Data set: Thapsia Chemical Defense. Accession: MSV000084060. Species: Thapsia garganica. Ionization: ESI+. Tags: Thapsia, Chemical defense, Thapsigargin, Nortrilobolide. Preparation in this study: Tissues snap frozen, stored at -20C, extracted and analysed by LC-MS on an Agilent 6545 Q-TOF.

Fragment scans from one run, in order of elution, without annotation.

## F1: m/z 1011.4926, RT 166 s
517.240:100 1011.491:18 327.156:15 355.151:6 518.244:6

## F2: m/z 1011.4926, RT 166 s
517.240:100 327.156:99 355.151:20 249.088:19 111.041:18 179.082:13 415.173:12 267.099:8 83.009:6 157.100:4

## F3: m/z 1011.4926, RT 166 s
111.041:100 249.088:81 179.083:64 327.156:56 83.010:41 157.101:33 267.100:21 267.134:16 111.004:13 239.106:12 517.205:8 355.149:5 365.136:5 371.107:5

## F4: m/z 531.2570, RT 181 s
249.088:100 125.057:85 157.100:36 179.082:36 83.009:25 341.172:21 369.166:11 111.004:11 267.099:9 411.261:5 245.226:4

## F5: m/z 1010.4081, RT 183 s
517.205:100 515.187:25 518.207:22 516.191:21

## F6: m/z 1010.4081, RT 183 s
181.083:100 517.203:58 417.152:39 83.049:36 291.122:31 193.083:24 516.193:8 515.188:8 227.088:7 159.101:7 429.151:6 182.086:6 518.208:5 430.156:5

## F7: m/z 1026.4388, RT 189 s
531.219:100 532.223:97 517.206:20 1026.438:16 518.207:16

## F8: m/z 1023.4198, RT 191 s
193.083:100 529.204:76 429.152:54 83.048:52 291.122:38 181.083:31 417.150:22 517.206:17 239.089:13 55.054:8 517.170:6 227.087:4

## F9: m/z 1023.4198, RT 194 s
193.083:100 529.204:80 83.049:50 181.083:36 517.205:27 429.151:25 291.122:23 417.150:17 239.088:7 848.998:5 662.107:5

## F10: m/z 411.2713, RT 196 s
215.974:100 155.068:88 139.006:73 314.853:48 41.038:46 43.053:32 80.999:8 216.045:8 136.071:8 139.053:5 45.032:5 216.065:5 314.896:4

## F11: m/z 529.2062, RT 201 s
529.206:100 193.083:36 291.123:16 429.153:12 83.049:11 239.089:2

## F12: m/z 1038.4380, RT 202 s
531.220:100 530.208:93 532.223:84 529.205:84 193.083:5 195.099:5 291.122:4
